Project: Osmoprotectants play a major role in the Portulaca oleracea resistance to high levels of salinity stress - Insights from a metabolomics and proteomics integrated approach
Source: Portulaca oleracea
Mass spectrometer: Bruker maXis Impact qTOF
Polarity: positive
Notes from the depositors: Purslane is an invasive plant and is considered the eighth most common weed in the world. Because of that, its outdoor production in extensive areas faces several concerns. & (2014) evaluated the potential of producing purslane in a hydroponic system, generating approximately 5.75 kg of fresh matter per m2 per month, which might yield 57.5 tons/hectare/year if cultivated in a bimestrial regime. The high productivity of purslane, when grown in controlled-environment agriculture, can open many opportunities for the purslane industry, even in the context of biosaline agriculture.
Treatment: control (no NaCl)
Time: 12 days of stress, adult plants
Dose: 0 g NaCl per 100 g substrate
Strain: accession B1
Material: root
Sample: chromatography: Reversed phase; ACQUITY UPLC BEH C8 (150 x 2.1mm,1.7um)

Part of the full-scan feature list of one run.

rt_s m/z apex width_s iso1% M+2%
501 495.8 1.2e3 10 - -
501 523.9 1.2e3 34 - -
501 453.8 1.0e3 4 - -
501 354.3 9.8e2 31 - -
501 549.4 9.0e2 14 - -
502 322.9 1.3e3 5 - -
502 461.4 1.2e3 10 - -
502 712.7 1.0e3 11 - -
502 719.9 8.3e2 24 - -
503 777.9 1.0e3 4 - -
503 362.9 1.3e3 2 - -
504 307.2 2.4e3 8 - -
504 327.2 1.5e3 8 - -
504 867.6 1.1e3 73 - -
504 492.9 1.0e3 11 - -
504 739.5 9.4e2 15 - -
504 839.1 9.1e2 7 - -
504 739.2 8.5e2 18 - -
505 751.5 1.0e3 17 - -
505 681.5 9.8e2 2 - -
505 758.2 9.0e2 19 - -
505 661.8 8.3e2 7 - -
505 797.9 1.0e3 3 - -
505 468.4 9.4e2 49 - -
506 301.1 1.8e3 10 - -
506 307.2 1.9e3 3 - -
506 836.3 1.2e3 2 - -
507 470.3 1.3e3 78 - -
507 700.5 9.2e2 40 - -
507 816.9 9.8e2 30 - -
507 433.3 8.7e2 16 - -
508 550.6 8.2e2 8 - -
508 817.3 9.4e2 4 - -
508 359.3 8.8e2 7 - -
508 453.8 8.6e2 4 - -
509 339.3 1.3e3 42 - -
509 353.3 1.1e3 38 - -
510 436.3 1.1e3 85 - -
510 897.1 8.4e2 7 - -
510 430.9 1.1e3 7 - -
511 758.5 8.8e2 25 - -
512 894.3 9.2e2 13 - -
512 313.1 8.2e2 10 - -
513 327.2 1.6e3 9 - -
513 381.3 1.6e3 108 - -
514 308.2 1.0e3 11 - -
514 681.5 1.0e3 22 - -
514 722.5 9.0e2 31 - -
515 362.9 1.5e3 9 - -
515 471.8 2.2e3 2 - -
515 489.8 2.0e3 3 34 -
515 531.9 1.0e3 6 - -
515 693.5 8.5e2 8 - -
516 526.4 8.5e2 9 - -
517 430.9 9.1e2 4 - -
518 329.2 2.3e3 16 - -
518 301.1 1.3e3 7 - -
518 327.1 1.1e3 3 - -
518 430.9 8.3e2 6 - -
519 720.2 1.2e3 39 - -
519 809.6 1.2e3 12 - -
519 983.7 8.2e2 10 - -
520 762.6 1.3e3 24 - -
520 952.4 1.1e3 5 - -
520 914.0 1.0e3 7 - -
520 482.4 9.9e2 42 - -
520 1013.2 8.7e2 18 - -
521 306.1 1.9e3 35 - -
521 836.3 1.3e3 22 - -
521 816.9 8.7e2 9 - -
522 489.8 2.0e3 2 - -
522 378.9 1.0e3 51 - -
522 309.2 8.5e2 7 - -
522 816.6 8.4e2 5 - -
522 327.2 1.4e3 10 - -
522 324.1 8.9e2 16 - -
522 1041.7 8.2e2 17 74 -
523 739.5 1.1e3 12 - -
523 623.4 8.2e2 4 - -
523 307.2 2.3e3 6 - -
523 838.6 1.1e3 20 - -
523 461.4 9.5e2 19 - -
523 642.5 9.2e2 4 - -
524 422.3 8.1e2 4 - -
524 780.6 1.2e3 4 - -
525 345.1 1.5e3 33 - -
525 377.3 8.1e2 6 - -
525 430.9 1.0e3 10 - -
526 473.8 1.2e3 39 - -
527 739.2 8.5e2 10 - -
527 362.9 1.6e3 5 - -
527 458.2 1.0e3 12 - -
527 360.3 8.2e2 7 - -
528 327.2 1.6e3 7 - -
528 1522.0 8.9e2 19 - -
529 307.2 2.1e3 5 - -
529 549.4 1.0e3 13 - -
529 954.7 9.9e2 17 - -
529 642.8 9.7e2 7 - -
529 509.8 9.4e2 13 - -
530 362.9 1.7e3 10 - -
531 758.9 1.2e3 81 - -
531 781.0 9.8e2 14 - -
532 855.6 9.0e2 18 - -
532 983.7 9.0e2 15 - -
533 367.1 8.3e2 8 - -
533 550.6 8.3e2 18 - -
533 344.2 1.1e3 92 - -
533 926.2 9.8e2 6 - -
533 306.9 8.4e2 5 - -
534 489.8 9.5e2 4 - -
534 301.1 2.1e3 10 - -
534 388.2 1.3e3 38 - -
534 838.6 8.5e2 4 - -
534 327.2 1.6e3 8 - -
534 293.2 1.6e3 23 - -
534 777.9 1.0e3 15 - -
534 661.8 9.0e2 15 - -
535 897.1 9.6e2 10 - -
535 762.5 8.6e2 5 - -
535 719.9 8.6e2 22 - -
536 797.6 1.3e3 21 - -
536 759.2 1.3e3 29 - -
536 780.6 1.0e3 14 - -
536 835.9 8.4e2 8 - -
537 371.3 2.2e3 4 - -
537 700.8 1.2e3 46 - -
537 360.3 9.1e2 5 - -
538 327.2 1.6e3 3 - -
538 362.9 1.3e3 3 - -
539 681.5 1.1e3 36 - -
539 875.0 1.0e3 10 - -
540 430.9 9.5e2 8 - -
540 758.5 9.4e2 8 - -
540 363.3 8.3e2 4 - -
541 781.1 9.6e2 3 - -
541 1042.2 8.7e2 7 - -
541 904.8 8.6e2 7 - -
541 362.9 1.4e3 10 - -
541 762.6 9.4e2 23 64 -
542 315.2 1.0e3 22 - -
543 360.3 9.6e2 12 - -
543 354.3 8.7e2 31 - -
543 855.6 9.8e2 13 - -
543 923.0 8.4e2 10 - -
544 331.9 8.2e2 7 - -
544 294.9 2.5e3 2 - -
545 327.2 1.6e3 10 - -
545 353.3 9.5e2 46 - -
545 430.9 8.7e2 8 - -
545 758.5 8.6e2 6 - -
546 809.6 9.4e2 36 - -
546 836.6 9.5e2 5 - -
547 438.4 1.0e3 26 - -
547 875.0 8.6e2 8 - -
547 388.2 1.1e3 7 - -
548 897.1 1.0e3 8 - -
548 914.0 8.2e2 3 - -
549 362.9 1.7e3 4 - -
549 301.1 1.6e3 15 - -
549 839.1 8.8e2 24 - -
549 372.3 1.4e3 12 - -
549 983.7 8.3e2 5 - -
551 301.1 1.4e3 2 - -
552 778.2 1.1e3 12 - -
552 308.2 8.2e2 4 - -
552 406.3 1.1e3 6 - -
553 301.1 1.3e3 3 - -
553 1013.2 8.9e2 5 - -
553 838.6 8.4e2 22 - -
553 436.3 1.2e3 79 - -
553 855.9 1.0e3 15 - -
553 777.9 8.7e2 16 - -
554 362.9 1.2e3 3 - -
554 780.6 8.4e2 5 - -
555 875.6 9.5e2 3 - -
555 327.2 1.6e3 6 - -
555 923.0 1.1e3 22 - -
555 430.9 8.3e2 5 - -
556 362.9 1.1e3 5 - -
556 339.3 1.0e3 18 - -
556 301.1 1.7e3 5 - -
556 836.3 1.1e3 26 - -
556 354.3 1.0e3 17 - -
557 388.2 9.7e2 17 - -
557 896.6 9.5e2 22 - -
557 700.5 8.8e2 9 - -
558 471.8 1.8e3 3 - -
558 955.2 1.0e3 56 - -
558 623.0 8.5e2 17 - -
558 713.6 8.2e2 4 - -
559 367.1 8.3e2 19 - -
559 654.3 8.6e2 10 - -
560 777.9 1.0e3 6 - -
560 670.6 8.2e2 11 - -
560 482.4 9.0e2 8 - -
561 293.2 1.0e3 4 - -
561 339.3 9.9e2 2 - -
561 517.3 8.4e2 18 - -
561 327.2 1.7e3 23 - -
